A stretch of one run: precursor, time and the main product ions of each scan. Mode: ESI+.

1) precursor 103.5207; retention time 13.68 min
up to 10%: 80.0348	100.0346	87.9459
over 10%: 88.0244	79.0184	81.0144	90.0203	97.0281	84.9612	98.0251

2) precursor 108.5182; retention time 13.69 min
up to 10%: 95.0173	98.0158	90.9469	81.0738	93.0217
over 10%: 87.0054	96.0104	78.0003	86.0078	99.9503

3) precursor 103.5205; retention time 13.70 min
over 10%: 88.0245	79.0194	97.0300	89.0218	90.0207	81.0168	99.0159	93.0189	84.9606	91.0261

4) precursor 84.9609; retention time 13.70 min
over 10%: 84.9610

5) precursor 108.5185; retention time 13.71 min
up to 10%: 105.0148	82.9988	97.0317	77.0011
over 10%: 87.0054	96.0108	95.0127	86.0081	78.0000	98.0160

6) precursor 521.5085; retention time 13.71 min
over 10%: 507.4962	498.4926	451.4885	480.4835	508.0034	213.0433	509.9901	395.9868	210.8484	297.8247

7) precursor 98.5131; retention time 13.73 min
up to 10%: 97.0112	88.0026	88.0198	86.0083	82.9997	79.0197	81.9636
over 10%: 96.0100	87.0048	78.0015

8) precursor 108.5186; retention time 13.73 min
up to 10%: 77.0028	98.0166	99.0160	87.0950	90.9477
over 10%: 87.0054	96.0102	77.9988	95.0134	86.0068

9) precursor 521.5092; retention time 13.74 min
over 10%: 507.5009	498.9895	498.4896	451.4882	507.9988	319.9293	433.9445	84.9869	229.9202	508.4927

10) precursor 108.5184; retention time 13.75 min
over 10%: 87.0053	96.0109	86.0070	77.0018	93.0219	95.0132	97.0095	98.0150	77.9997	99.9524

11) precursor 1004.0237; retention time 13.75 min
up to 10%: 833.6996	416.1790	454.3832	491.7371	765.7245	822.6870
over 10%: 943.9954	944.9951	643.1164	340.3486

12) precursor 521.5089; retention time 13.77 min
over 10%: 507.4979	498.4916	508.0003	451.4899	509.9911	283.8371	440.0055	460.0294	212.9714	444.1915

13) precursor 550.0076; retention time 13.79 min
over 10%: 526.9926	526.5056	537.9932	527.9989	470.9917	133.9714	115.9582	527.4927	529.0010	525.9945

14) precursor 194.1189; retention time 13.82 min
over 10%: 194.1151	135.0474	185.2221	128.9515	141.9746	126.0337	152.9747	123.0416	75.0286	149.9395

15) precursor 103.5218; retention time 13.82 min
up to 10%: 101.8603
over 10%: 88.0243	97.0284	79.0211	90.0225	81.0165	85.0949	100.0355	89.0258

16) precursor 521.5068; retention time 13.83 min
over 10%: 507.4950	498.4895	451.4813	507.9978	229.9192	453.9417	445.4941	494.2769	516.5043	498.9900

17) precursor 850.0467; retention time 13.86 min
up to 10%: 675.9741	245.9388	227.9228	632.0977	299.9238	250.9247	695.6198
over 10%: 808.0003	850.0497	809.0026

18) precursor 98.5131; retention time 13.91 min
up to 10%: 97.0115	88.0255	86.0080	77.9989	83.0002	87.1021	89.9997	84.0158
over 10%: 87.0052	96.0098

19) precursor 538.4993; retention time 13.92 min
over 10%: 507.4958	498.4891	498.9946	442.4823	446.7939	115.9677	342.7414	150.9681	364.9075	507.6550

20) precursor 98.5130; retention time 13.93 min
up to 10%: 95.0122	97.0121	82.9996	86.0096	90.9905	90.9493	81.9630
over 10%: 96.0101	87.0054	77.9994

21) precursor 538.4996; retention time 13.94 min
over 10%: 498.4963	507.5050	508.0001	519.0009	451.4932	226.9990	312.8745	229.9262	320.9093	282.8785

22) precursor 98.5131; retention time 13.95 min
up to 10%: 82.9946	97.0121	88.9533
over 10%: 87.0055	96.0098	78.0003

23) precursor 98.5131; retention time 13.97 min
up to 10%: 97.0010	96.0572
over 10%: 96.0110	87.0054	77.9988	88.0759	90.9502	96.0327	88.0057	82.9956

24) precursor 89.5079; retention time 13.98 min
up to 10%: 86.0076	82.9977	79.0200	81.9396	87.0531	87.0346	88.0053
over 10%: 87.0051	78.0005

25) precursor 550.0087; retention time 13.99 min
up to 10%: 471.4899	515.4768	526.4922	131.0037	288.8029
over 10%: 526.9944	527.4940	115.9603	133.9719	496.4752

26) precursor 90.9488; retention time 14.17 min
up to 10%: 90.9509	89.0629	89.0515
over 10%: 88.0252	79.0187	87.0051

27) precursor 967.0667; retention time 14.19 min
over 10%: 922.0082	923.0035	921.9377	677.9844	814.7850	321.9310	255.9867	644.0215	733.9935	619.2010

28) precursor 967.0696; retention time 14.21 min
up to 10%: 786.0563	525.5123	861.4080
over 10%: 922.0085	923.0035	115.0413	463.4283	314.3200	852.5821	527.8218

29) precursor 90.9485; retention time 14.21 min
up to 10%: 87.0045	90.9495	80.0006
over 10%: 88.0236	79.0183

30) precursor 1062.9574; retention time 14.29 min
over 10%: 1039.9449	995.9507	455.8720	431.7521	385.1116	228.9083	371.8698	588.6782	977.9174	204.9932

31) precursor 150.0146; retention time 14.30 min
over 10%: 150.0166	132.0051	121.0304	86.0193	128.0284	118.9675	130.9739	114.9364	137.0374	112.0280

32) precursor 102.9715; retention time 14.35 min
up to 10%: 84.9610	90.0928	93.0224	91.0250	90.0198	87.9976
over 10%: 88.0236	97.0276	79.0190

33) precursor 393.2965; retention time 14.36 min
over 10%: 393.2967	329.1837	327.1645	249.9520	324.9380	158.9372	196.0175	345.8463	273.0218	376.8492

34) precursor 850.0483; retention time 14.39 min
up to 10%: 675.9765	228.9137	810.0319	227.9352	245.9402	431.9506	212.9189
over 10%: 808.0004	809.0013	850.0491

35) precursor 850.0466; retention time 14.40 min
up to 10%: 185.9507	299.9314	175.9859	563.9666	236.9628	810.0102	319.9356
over 10%: 808.0023	850.0452	808.9991

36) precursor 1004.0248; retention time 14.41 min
up to 10%: 778.1550	435.0010	943.7433	83.0247	839.8020	386.8202
over 10%: 943.9915	944.9992	946.0098	84.0805

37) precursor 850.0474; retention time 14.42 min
up to 10%: 175.9886	675.9775	543.9564	236.9642	810.0066	412.9202	324.9252
over 10%: 808.0018	850.0446	809.0099

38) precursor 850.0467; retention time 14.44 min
up to 10%: 247.9351	227.9251	808.0808	675.9764	543.9642	248.9144	245.9361
over 10%: 808.0003	850.0451	809.0176

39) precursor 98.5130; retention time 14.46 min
up to 10%: 95.0094	82.0255	77.0228	79.0281	97.0079
over 10%: 87.0051	96.0111	78.0004

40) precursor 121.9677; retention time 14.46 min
up to 10%: 115.0043
over 10%: 121.9665	113.9600	93.0679	78.0376	105.0442	99.9554

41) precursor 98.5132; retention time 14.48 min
up to 10%: 80.9765	86.0069
over 10%: 87.0051	96.0109	88.0050	78.0003	97.0099	83.0014

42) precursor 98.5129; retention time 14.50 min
up to 10%: 77.0037
over 10%: 87.0044	96.0115	79.0205	86.0113	77.9975	88.0240

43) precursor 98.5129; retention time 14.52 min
over 10%: 87.0045	96.0123	88.0251	82.0659	80.9456

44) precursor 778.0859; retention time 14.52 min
over 10%: 693.9918	736.0253	694.9943	736.0710	695.9852	449.9576	356.8396	575.7710	441.2304	737.0362

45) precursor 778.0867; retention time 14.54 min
over 10%: 693.9822	694.9952	714.7927	305.3735	736.0513	648.6757	503.7545	664.6636	685.1727	361.8397

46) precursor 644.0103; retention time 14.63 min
up to 10%: 410.8905	539.1752	567.0621	501.3450	169.1235
over 10%: 644.0106	573.9418	554.8076	210.8428	317.0306

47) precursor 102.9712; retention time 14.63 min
up to 10%: 86.0489	99.0267
over 10%: 88.0245	97.0311	79.0190	84.9590	87.9347	84.0166

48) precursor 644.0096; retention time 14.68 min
over 10%: 644.0088	327.9666	287.0154	353.8969	261.9136	429.1377	413.0463	211.0603	461.8275	465.9363

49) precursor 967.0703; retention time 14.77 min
up to 10%: 923.0425	229.9206	780.3461	565.9800	597.0468	740.5947	815.7014
over 10%: 922.0115	790.0020	677.9772

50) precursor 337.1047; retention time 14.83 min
over 10%: 337.1050	298.8972	84.9586	174.8780	309.0966	172.9547	222.1048	233.9858	180.9801	263.9153

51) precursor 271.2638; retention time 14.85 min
over 10%: 271.2606	220.8331	201.0429	188.8802	95.0898	231.9881	254.8897	117.0928	125.1351	196.9488

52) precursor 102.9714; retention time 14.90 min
up to 10%: 88.0769	90.0235	88.1061	102.9723	75.0457
over 10%: 88.0239	79.0194	97.0295	84.9594

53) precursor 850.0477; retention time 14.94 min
up to 10%: 319.9353	675.9800	227.9276	212.9141	247.9339	299.9269	248.9206
over 10%: 807.9995	850.0421	808.9937

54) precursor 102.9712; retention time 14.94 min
up to 10%: 97.0087	88.1061
over 10%: 79.0192	88.0234	97.0298	84.9615	102.9728	92.0159

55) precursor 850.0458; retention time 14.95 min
up to 10%: 563.9572	299.9270	523.9545	227.9277	391.9327	543.9776
over 10%: 807.9982	850.0419	809.0077	675.9688

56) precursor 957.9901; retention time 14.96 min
over 10%: 957.9872	713.9569	182.9733	825.9734	581.9313	155.9894	824.9745	599.8682	348.9569	677.9669

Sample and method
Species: Mus musculus
Mass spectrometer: maXis 4G
Preparation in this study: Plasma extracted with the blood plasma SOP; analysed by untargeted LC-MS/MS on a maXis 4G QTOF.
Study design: Blood plasma from a twin cohort with healthy individuals and patients with liver cirrhosis (NAFLD), plus mouse samples from germ-free and specific-pathogen-free animals, profiled by untargeted LC-MS metabolomics. The design supports comparing cirrhosis with healthy plasma.
Run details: group: germ-free mouse
Dataset: Nobel twin study blood plasma
